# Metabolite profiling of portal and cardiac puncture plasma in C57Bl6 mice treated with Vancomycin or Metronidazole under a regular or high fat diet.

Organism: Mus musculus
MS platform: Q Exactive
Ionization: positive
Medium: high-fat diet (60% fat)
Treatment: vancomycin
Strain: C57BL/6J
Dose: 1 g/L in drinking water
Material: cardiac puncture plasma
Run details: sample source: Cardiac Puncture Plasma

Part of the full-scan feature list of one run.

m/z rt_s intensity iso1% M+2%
312.324 348 3.9e5 - -
79.018 348 3.4e5 - -
615.175 348 1.9e5 47 -
130.158 348 2.8e6 - -
593.940 348 2.0e5 37 -
228.267 348 2.0e6 15 -
342.370 348 9.1e5 24 -
112.050 348 5.5e5 - -
214.252 348 2.6e5 16 -
173.091 349 7.5e5 9 -
139.049 349 8.2e5 - -
593.438 349 3.2e5 23 -
80.024 349 9.6e5 - -
340.391 349 7.8e5 26 4
259.200 349 2.8e5 - -
388.251 350 1.4e6 19 4
372.241 350 2.3e5 29 -
166.071 351 2.9e6 7 -
603.289 351 2.4e5 34 -
358.225 351 2.0e5 36 -
376.354 351 1.7e5 - -
472.272 351 5.4e5 25 6
272.256 351 2.5e5 25 -
188.053 351 2.1e5 - -
139.049 352 2.6e6 7 -
258.277 352 9.0e5 17 -
342.137 352 2.7e5 - -
162.075 352 2.7e5 - -
337.210 352 2.0e5 27 -
122.096 352 3.5e5 - -
242.282 352 3.2e5 17 -
312.360 353 8.2e5 23 -
80.024 353 8.1e5 - -
137.045 353 3.3e5 - -
102.127 353 5.7e5 - -
171.148 353 5.4e5 - -
203.051 353 4.2e5 - -
328.318 353 2.1e5 24 -
222.096 353 1.7e5 - -
186.221 353 7.4e5 16 -
244.077 353 7.2e5 - -
318.277 353 4.5e5 - -
300.287 353 3.5e5 - -
173.077 353 2.3e5 - -
200.236 353 1.8e6 12 -
80.024 353 8.3e5 - -
169.075 354 3.7e5 - -
277.087 354 1.8e5 - -
80.024 354 7.5e5 - -
314.339 354 2.1e5 23 -
430.386 354 2.5e5 25 -
302.303 354 2.5e5 19 -
348.323 354 6.7e5 28 4
245.184 355 1.2e6 14 -
246.093 355 2.3e5 - -
226.142 355 4.6e5 - -
570.115 355 1.5e6 28 14
323.194 355 3.2e5 22 -
284.329 356 7.6e5 19 -
112.050 356 6.5e5 - -
230.246 357 1.8e6 16 -
216.031 357 7.9e5 9 5
331.037 357 4.9e5 11 -
459.200 357 3.4e5 31 -
615.450 357 3.0e5 77 -
182.047 357 1.8e5 - -
231.169 357 2.0e6 13 -
278.246 358 2.9e5 25 -
402.355 358 2.2e5 29 -
474.253 358 2.6e5 19 -
172.205 359 2.5e5 - -
339.204 359 5.5e5 21 -
314.303 359 3.0e5 22 -
150.054 359 1.7e5 - -
626.153 359 3.2e5 37 53
460.237 360 2.3e5 22 -
218.047 360 9.6e5 9 -
509.157 361 8.2e5 - -
320.292 361 1.9e5 30 -
130.060 361 5.0e5 - -
182.189 361 3.0e5 21 -
130.151 361 2.9e5 - -
282.046 361 2.2e5 - -
630.164 362 3.6e5 32 -
463.813 362 2.2e5 - -
469.807 362 1.9e5 - -
465.811 362 6.6e5 10 86
186.221 362 5.5e5 15 -
139.020 362 2.0e5 - -
353.220 362 1.8e6 25 4
198.184 362 4.9e5 - -
434.154 362 4.2e5 - -
195.148 362 2.7e5 - -
96.769 362 2.1e5 - -
391.072 363 2.1e5 - -
306.240 363 2.0e5 - -
409.063 363 7.2e5 23 14
202.215 363 6.3e5 - -
773.154 363 4.5e5 36 -
157.169 363 2.0e5 - -
637.463 363 2.4e5 72 -
425.037 364 2.9e5 13 -
285.186 364 1.8e5 - -
302.212 364 2.9e6 17 5
135.101 364 2.8e5 - -
245.073 364 3.7e5 - -
163.132 365 6.7e5 - -
420.175 365 3.1e5 - -
143.153 365 1.8e5 - -
228.267 365 2.7e6 16 -
250.078 365 9.7e5 9 -
319.220 365 2.3e5 - -
183.091 365 1.9e5 - -
202.052 365 5.0e5 - -
87.055 366 2.5e5 - -
362.118 366 1.9e5 - -
300.197 366 2.5e6 17 5
432.277 366 1.2e6 22 -
430.227 366 9.5e5 17 -
139.122 366 2.3e5 - -
477.167 367 2.5e5 17 -
228.096 367 1.7e6 9 -
274.089 367 7.4e5 15 -
231.115 367 6.8e5 - -
75.099 367 2.3e5 - -
199.062 367 1.8e5 - -
300.287 367 4.0e5 18 -
628.323 367 3.3e5 36 -
217.103 367 2.3e5 - -
173.106 368 1.2e6 12 -
517.302 368 2.4e5 20 -
136.075 368 2.3e5 13 -
206.080 368 3.3e5 - -
258.107 368 1.8e5 - -
173.077 369 3.4e5 8 -
144.981 369 2.3e6 - -
146.979 369 1.6e6 - -
276.197 369 3.4e5 15 -
292.225 369 2.4e5 20 -
171.185 369 2.3e5 - -
101.070 369 4.6e5 - -
124.075 369 3.7e5 9 -
516.298 370 9.1e5 - -
289.038 370 1.9e5 - -
195.115 370 1.9e5 - -
86.059 370 8.6e5 - -
102.127 370 8.6e5 8 -
264.078 370 6.4e5 15 -
124.086 370 5.3e5 8 -
215.138 370 2.2e5 - -
365.102 371 6.3e5 - -
132.047 371 3.1e5 - -
286.153 371 2.4e5 - -
604.350 371 1.8e5 - -
274.181 371 1.6e6 21 -
232.062 371 1.2e6 - -
205.060 371 7.7e5 - -
474.202 371 6.6e5 30 -
299.303 371 4.4e5 - -
255.078 371 1.4e6 - -
253.116 371 6.4e5 - -
156.056 371 2.0e5 - -
169.985 371 1.8e5 - -
103.053 372 1.8e6 - -
354.135 372 8.1e5 - -
398.161 372 4.8e5 - -
189.122 372 8.4e5 - -
369.381 372 1.6e6 - -
248.073 372 9.1e5 - -
160.123 373 8.5e5 - -
144.080 373 1.4e6 - -
77.037 373 1.3e6 - -
91.053 373 7.3e5 - -
78.045 374 1.4e6 - -
246.071 374 9.7e5 - -
160.180 374 7.7e5 - -
640.491 374 1.8e6 - -
160.062 374 5.9e5 - -
118.064 374 2.6e6 - -
160.121 375 1.9e6 - -
126.065 375 1.0e6 - -
408.466 375 7.9e5 - -
230.083 376 2.4e6 - -
706.097 376 1.7e6 - -
271.272 376 1.3e6 - -
773.069 376 9.6e5 - -
248.166 377 1.3e6 - -
751.086 377 8.2e5 - -
143.048 377 1.4e6 - -
127.018 377 1.2e6 - -
309.178 377 5.3e5 - -
252.033 377 5.0e5 - -
518.090 377 1.8e5 - -
333.124 377 5.3e5 - -
354.135 377 5.0e5 - -
232.168 377 4.6e5 - -
278.209 377 4.0e5 - -
527.293 378 1.5e6 - -
273.017 378 8.2e5 - -
140.999 378 4.3e5 - -
